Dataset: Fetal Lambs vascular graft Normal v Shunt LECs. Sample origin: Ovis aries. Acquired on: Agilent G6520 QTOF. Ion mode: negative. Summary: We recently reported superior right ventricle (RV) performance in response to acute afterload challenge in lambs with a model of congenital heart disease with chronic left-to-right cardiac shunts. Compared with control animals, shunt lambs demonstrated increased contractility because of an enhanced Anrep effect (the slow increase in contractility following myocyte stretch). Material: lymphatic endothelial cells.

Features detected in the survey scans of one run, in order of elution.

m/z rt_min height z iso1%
622.836 6.14 2.1e3 - -
997.027 6.14 1.5e3 - -
424.830 6.14 1.3e3 - -
390.820 6.14 1.3e3 - -
360.836 6.16 1.3e3 - -
528.966 6.16 1.3e3 - -
612.683 6.16 1.3e3 - -
572.766 6.18 3.5e3 - -
179.014 6.18 3.1e3 - -
606.688 6.18 2.9e3 - -
558.754 6.18 1.5e3 - -
518.803 6.18 1.4e3 - -
458.848 6.19 2.5e3 - -
584.644 6.19 1.9e3 - -
500.792 6.19 1.9e3 - -
604.688 6.19 1.8e3 - -
582.793 6.19 1.8e3 - -
638.739 6.19 1.4e3 - -
574.761 6.21 2.8e3 - -
610.677 6.21 2.5e3 - -
628.725 6.21 2.1e3 - -
236.883 6.21 1.7e3 - -
674.666 6.21 1.4e3 - -
630.728 6.23 3.8e3 - -
516.805 6.23 3.5e3 - -
193.025 6.23 2.3e3 - -
618.855 6.23 2.0e3 - -
274.878 6.23 1.8e3 - -
552.721 6.23 1.7e3 - -
642.753 6.23 1.7e3 - -
442.837 6.23 1.6e3 - -
842.520 6.23 1.4e3 - -
614.703 6.23 1.3e3 - -
502.855 6.23 1.3e3 - -
432.806 6.24 2.8e3 - -
526.979 6.24 2.8e3 - -
714.714 6.24 2.0e3 - -
690.684 6.24 1.9e3 - -
618.721 6.24 1.5e3 - -
546.725 6.24 1.4e3 - -
668.639 6.24 1.4e3 - -
209.006 6.24 1.3e3 - -
596.796 6.26 3.0e3 - -
488.767 6.26 2.3e3 - -
658.761 6.26 1.8e3 - -
676.814 6.26 1.7e3 - -
616.551 6.26 1.7e3 - -
378.912 6.26 1.5e3 - -
148.985 6.26 1.3e3 - -
522.837 6.26 1.3e3 - -
256.235 6.26 1.3e3 - -
634.720 6.28 2.4e3 - -
616.709 6.28 1.8e3 - -
612.679 6.28 1.3e3 - -
372.851 6.29 4.8e3 - -
440.846 6.29 1.8e3 - -
592.663 6.29 1.3e3 - -
958.978 6.29 1.3e3 - -
608.678 6.31 3.5e3 - -
498.802 6.31 1.5e3 - -
272.880 6.33 1.8e3 - -
640.742 6.33 1.8e3 - -
692.671 6.33 1.6e3 - -
842.510 6.33 1.5e3 - -
644.895 6.33 1.4e3 - -
748.628 6.33 1.4e3 - -
550.719 6.34 2.8e3 - -
276.834 6.34 2.0e3 - -
616.560 6.34 1.9e3 - -
628.729 6.34 1.9e3 - -
558.746 6.34 1.5e3 - -
566.586 6.34 1.3e3 - -
430.810 6.36 2.2e3 - -
690.674 6.36 1.8e3 - -
666.633 6.36 1.8e3 - -
408.761 6.36 1.7e3 - -
881.444 6.36 1.6e3 - -
258.851 6.36 1.4e3 - -
278.829 6.38 2.5e3 - -
412.828 6.38 1.6e3 - -
588.632 6.38 1.4e3 - -
576.760 6.38 1.4e3 - -
668.644 6.38 1.3e3 - -
252.904 6.38 1.3e3 - -
548.720 6.39 3.1e3 - -
244.965 6.39 2.8e3 - -
550.639 6.39 1.9e3 - -
606.680 6.41 3.1e3 - -
765.443 6.41 1.3e3 - -
596.718 6.43 1.9e3 - -
376.847 6.44 3.1e3 - -
504.932 6.44 2.0e3 - -
502.786 6.44 1.5e3 - -
688.676 6.44 1.5e3 - -
316.806 6.44 1.4e3 - -
844.504 6.44 1.3e3 - -
526.677 6.46 2.4e3 - -
436.857 6.46 2.1e3 - -
574.762 6.46 1.9e3 - -
280.825 6.46 1.5e3 - -
